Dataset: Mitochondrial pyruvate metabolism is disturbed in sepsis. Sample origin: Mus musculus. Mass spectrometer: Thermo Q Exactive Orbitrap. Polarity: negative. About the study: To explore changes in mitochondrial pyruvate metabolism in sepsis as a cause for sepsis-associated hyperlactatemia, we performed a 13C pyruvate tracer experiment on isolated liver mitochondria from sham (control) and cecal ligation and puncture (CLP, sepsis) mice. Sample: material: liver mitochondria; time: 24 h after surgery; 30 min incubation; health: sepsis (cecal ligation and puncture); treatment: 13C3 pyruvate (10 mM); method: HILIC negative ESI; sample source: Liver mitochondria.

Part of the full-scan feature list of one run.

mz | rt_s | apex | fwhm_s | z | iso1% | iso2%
175.025 | 507 | 7.0e5 | 20 | - | - | -
254.015 | 507 | 4.9e5 | 25 | - | - | -
185.043 | 509 | 3.2e6 | 56 | - | - | -
293.931 | 509 | 8.4e5 | 46 | - | - | -
237.871 | 509 | 5.7e5 | 53 | - | - | -
317.975 | 509 | 7.6e6 | 116 | 1 | 8 | -
208.950 | 509 | 5.3e6 | 125 | 1 | 5 | -
236.976 | 509 | 1.8e6 | 155 | - | - | -
341.107 | 509 | 1.4e6 | 116 | 1 | 16 | -
219.978 | 509 | 9.9e5 | 71 | - | - | -
203.023 | 509 | 5.3e5 | 89 | - | - | -
236.979 | 509 | 5.3e5 | 126 | - | - | -
245.042 | 510 | 7.3e6 | 11 | 1 | 7 | -
211.929 | 510 | 2.9e6 | 89 | - | - | -
147.020 | 511 | 9.8e5 | 477 | - | - | -
115.921 | 512 | 1.2e7 | 45 | - | - | -
172.134 | 512 | 8.6e5 | 31 | - | - | -
175.962 | 512 | 6.8e5 | 147 | - | - | -
89.926 | 512 | 5.7e5 | 151 | - | - | -
218.006 | 513 | 5.4e5 | 100 | - | - | -
143.991 | 515 | 8.6e5 | 48 | - | - | -
221.955 | 515 | 6.5e5 | 125 | - | - | -
155.002 | 516 | 1.2e7 | 4 | - | - | -
237.971 | 516 | 7.3e5 | 135 | - | - | -
207.952 | 516 | 6.9e5 | 150 | - | - | -
262.970 | 516 | 6.2e5 | 54 | - | - | -
157.012 | 517 | 9.5e5 | 27 | - | - | -
231.098 | 518 | 3.4e6 | 15 | - | - | -
265.118 | 518 | 1.4e6 | 7 | 1 | 14 | -
270.942 | 518 | 8.0e5 | 123 | - | - | -
115.921 | 519 | 1.2e7 | 8 | - | - | -
155.002 | 519 | 1.2e7 | 4 | - | - | -
182.076 | 519 | 4.8e6 | 9 | - | - | -
117.929 | 519 | 4.6e6 | 93 | - | - | -
238.968 | 519 | 2.4e6 | 151 | - | - | -
99.009 | 519 | 2.0e6 | 174 | - | - | -
174.113 | 519 | 1.6e6 | 181 | - | - | -
153.056 | 519 | 1.5e6 | 128 | - | - | -
218.980 | 519 | 1.2e6 | 56 | - | - | -
308.097 | 519 | 1.1e6 | 5 | - | - | -
190.949 | 519 | 9.4e5 | 27 | - | - | -
191.947 | 519 | 8.5e5 | 23 | - | - | -
158.939 | 519 | 5.7e5 | 49 | - | - | -
164.066 | 519 | 9.2e5 | 9 | - | - | -
237.950 | 519 | 7.8e5 | 47 | - | - | -
147.030 | 519 | 6.3e5 | 139 | - | - | -
279.565 | 520 | 9.9e5 | 5 | - | - | -
141.019 | 520 | 4.8e5 | 7 | - | - | -
560.141 | 520 | 1.3e6 | 5 | 1 | 21 | -
85.030 | 520 | 1.2e6 | 289 | - | - | -
118.927 | 520 | 1.1e6 | 91 | - | - | -
78.959 | 522 | 9.9e6 | 5 | - | - | -
396.113 | 522 | 2.3e6 | 5 | 1 | 11 | -
181.947 | 523 | 6.6e5 | 9 | - | - | -
238.981 | 523 | 6.3e5 | 10 | - | - | -
296.907 | 523 | 6.0e5 | 11 | - | - | -
220.082 | 523 | 5.5e5 | 5 | - | - | -
388.084 | 523 | 4.9e5 | 4 | - | - | -
306.082 | 524 | 7.5e6 | 4 | 1 | 11 | -
404.059 | 524 | 2.0e6 | 4 | - | - | -
206.967 | 524 | 1.0e6 | 9 | - | - | -
342.058 | 524 | 9.8e5 | 5 | - | - | -
377.913 | 524 | 5.2e5 | 14 | - | - | -
213.908 | 524 | 1.1e7 | 10 | 1 | 3 | -
174.947 | 524 | 3.4e6 | 8 | - | - | -
376.134 | 524 | 2.7e6 | 5 | 1 | 15 | -
295.910 | 524 | 2.6e6 | 12 | - | - | -
186.885 | 524 | 2.5e6 | 9 | - | - | -
254.958 | 524 | 1.1e6 | 9 | - | - | -
310.886 | 524 | 8.8e5 | 6 | - | - | -
439.085 | 524 | 8.1e5 | 7 | - | - | -
168.921 | 524 | 6.8e5 | 8 | - | - | -
201.017 | 524 | 5.5e5 | 9 | - | - | -
250.865 | 524 | 5.0e5 | 6 | - | - | -
298.176 | 524 | 4.6e5 | 11 | - | - | -
78.959 | 525 | 1.4e7 | 7 | - | - | -
178.973 | 525 | 1.0e7 | 10 | - | - | -
212.910 | 525 | 6.9e6 | 9 | 1 | 3 | 41
185.887 | 525 | 1.5e6 | 8 | - | - | -
260.975 | 525 | 1.2e6 | 13 | - | - | -
134.895 | 525 | 1.2e6 | 12 | - | - | -
161.914 | 525 | 1.1e6 | 19 | - | - | -
378.102 | 525 | 9.9e5 | 18 | - | - | -
198.918 | 525 | 9.6e5 | 6 | - | - | -
196.895 | 525 | 8.7e5 | 5 | - | - | -
98.974 | 525 | 8.3e5 | 8 | - | - | -
333.865 | 525 | 6.2e5 | 7 | - | - | -
187.882 | 525 | 5.7e5 | 8 | - | - | -
194.946 | 526 | 7.7e6 | 6 | - | - | -
216.928 | 526 | 4.8e6 | 6 | - | - | -
311.884 | 526 | 2.1e6 | 6 | - | - | -
280.167 | 526 | 2.0e6 | 12 | - | - | -
294.912 | 526 | 1.6e6 | 11 | - | - | -
273.928 | 526 | 1.2e6 | 10 | - | - | -
222.998 | 526 | 1.1e6 | 10 | - | - | -
314.904 | 526 | 9.0e5 | 6 | - | - | -
292.922 | 526 | 5.6e5 | 5 | - | - | -
412.881 | 526 | 4.7e5 | 4 | - | - | -
176.936 | 526 | 4.1e6 | 6 | - | - | -
207.051 | 526 | 3.6e6 | 5 | 1 | 7 | -
355.930 | 526 | 1.0e6 | 13 | - | - | -
209.066 | 526 | 7.3e5 | 5 | - | - | -
261.028 | 526 | 5.0e5 | 38 | - | - | -
191.020 | 527 | 1.5e6 | 16 | - | - | -
175.063 | 529 | 2.3e6 | 5 | - | - | -
173.057 | 529 | 1.1e6 | 5 | - | - | -
345.274 | 529 | 6.4e5 | 5 | - | - | -
152.996 | 530 | 7.0e6 | 5 | - | - | -
356.182 | 530 | 4.8e5 | 5 | - | - | -
124.991 | 530 | 7.2e6 | 6 | - | - | -
318.227 | 530 | 4.0e6 | 62 | 1 | 18 | -
146.046 | 530 | 3.9e6 | 10 | 1 | 7 | 24
304.211 | 530 | 1.0e6 | 6 | 1 | 18 | -
132.946 | 532 | 1.9e6 | 7 | - | - | -
187.884 | 532 | 1.7e6 | 3 | - | - | -
185.022 | 532 | 1.0e6 | 8 | - | - | -
294.183 | 532 | 9.9e5 | 6 | - | - | -
270.139 | 532 | 9.3e5 | 5 | - | - | -
70.946 | 532 | 7.2e5 | 5 | - | - | -
188.866 | 532 | 7.2e5 | 15 | - | - | -
127.874 | 532 | 6.5e5 | 5 | - | - | -
272.136 | 532 | 5.3e5 | 5 | - | - | -
129.871 | 532 | 4.9e5 | 4 | - | - | -
322.169 | 532 | 4.7e5 | 5 | - | - | -
210.931 | 533 | 3.0e6 | 6 | - | - | -
134.895 | 533 | 2.7e6 | 5 | - | - | -
189.882 | 533 | 1.0e6 | 5 | - | - | -
136.892 | 533 | 8.0e5 | 5 | - | - | -
232.087 | 533 | 7.5e5 | 5 | - | - | -
163.840 | 533 | 6.6e5 | 5 | - | - | -
212.926 | 533 | 6.6e5 | 7 | - | - | -
165.837 | 533 | 6.4e5 | 5 | - | - | -
272.154 | 533 | 6.3e5 | 5 | - | - | -
72.943 | 533 | 6.3e5 | 5 | - | - | -
332.138 | 533 | 5.7e5 | 6 | - | - | -
234.084 | 533 | 5.3e5 | 5 | - | - | -
215.032 | 533 | 4.9e5 | 8 | - | - | -
118.969 | 533 | 4.8e5 | 7 | - | - | -
116.972 | 533 | 1.4e6 | 7 | - | - | -
298.141 | 533 | 1.1e6 | 8 | 1 | 15 | 30
134.943 | 533 | 6.1e5 | 7 | - | - | -
212.928 | 533 | 5.7e5 | 6 | - | - | -
310.105 | 533 | 5.5e5 | 8 | - | - | -
214.924 | 533 | 5.2e5 | 6 | - | - | -
191.861 | 533 | 4.9e5 | 18 | - | - | -
197.022 | 533 | 4.9e5 | 8 | - | - | -
211.929 | 534 | 5.2e6 | 7 | - | - | -
229.082 | 534 | 2.1e6 | 12 | 1 | 11 | -
189.864 | 534 | 1.8e6 | 17 | - | - | -
72.993 | 534 | 1.7e6 | 67 | - | - | -
213.926 | 534 | 1.6e6 | 7 | - | - | -
187.884 | 534 | 1.5e6 | 2 | - | - | -
154.928 | 534 | 1.4e6 | 14 | - | - | -
210.090 | 534 | 9.9e5 | 8 | - | - | -
321.230 | 534 | 8.6e5 | 8 | 1 | 20 | -
130.957 | 534 | 8.4e5 | 7 | - | - | -
293.931 | 534 | 8.4e5 | 7 | - | - | -
233.077 | 534 | 4.7e5 | 6 | - | - | -
194.095 | 534 | 1.3e6 | 8 | - | - | -
326.063 | 534 | 1.1e6 | 6 | - | - | -
377.084 | 534 | 1.0e6 | 6 | - | - | -
122.907 | 534 | 7.0e5 | 23 | - | - | -
196.092 | 535 | 4.9e5 | 8 | - | - | -
130.015 | 535 | 2.7e6 | 16 | - | - | -
184.928 | 535 | 5.4e5 | 12 | - | - | -
149.993 | 537 | 6.6e5 | 16 | - | - | -
155.002 | 538 | 8.7e6 | 9 | - | - | -
89.024 | 538 | 1.5e7 | 27 | 1 | 4 | 17
187.072 | 538 | 1.9e6 | 14 | - | - | -
209.970 | 538 | 1.2e6 | 13 | - | - | -
207.975 | 539 | 3.0e6 | 13 | - | - | -
204.048 | 539 | 9.8e5 | 11 | - | - | -
94.039 | 539 | 7.2e5 | 12 | - | - | -
250.023 | 539 | 4.9e5 | 14 | - | - | -
211.993 | 540 | 2.8e6 | 12 | - | - | -
190.011 | 540 | 2.2e6 | 11 | - | - | -
188.022 | 540 | 1.5e6 | 12 | - | - | -
207.058 | 540 | 3.8e6 | 9 | - | - | -
208.973 | 540 | 2.6e6 | 13 | - | - | -
372.089 | 540 | 6.2e5 | 12 | - | - | -
138.077 | 540 | 5.9e5 | 13 | - | - | -
235.973 | 541 | 1.3e7 | 9 | - | - | -
174.037 | 541 | 7.9e6 | 14 | - | - | -
227.140 | 541 | 5.6e6 | 30 | 1 | 12 | -
177.012 | 541 | 9.4e5 | 14 | - | - | -
116.035 | 541 | 8.2e5 | 67 | - | - | -
126.020 | 541 | 5.4e5 | 22 | - | - | -
137.068 | 541 | 5.1e5 | 12 | - | - | -
290.087 | 541 | 1.1e7 | 13 | 1 | 12 | -
138.074 | 541 | 2.2e6 | 12 | - | - | -
202.032 | 541 | 1.5e6 | 14 | - | - | -
218.063 | 541 | 1.3e6 | 14 | - | - | -
144.045 | 541 | 7.4e5 | 19 | - | - | -
190.032 | 541 | 5.8e5 | 14 | - | - | -
221.083 | 541 | 5.7e5 | 13 | - | - | -
240.995 | 541 | 5.6e5 | 10 | - | - | -
434.150 | 541 | 5.2e5 | 12 | - | - | -
243.098 | 542 | 1.4e6 | 20 | - | - | -
92.036 | 542 | 7.2e5 | 6 | - | - | -
256.040 | 542 | 6.0e5 | 15 | - | - | -
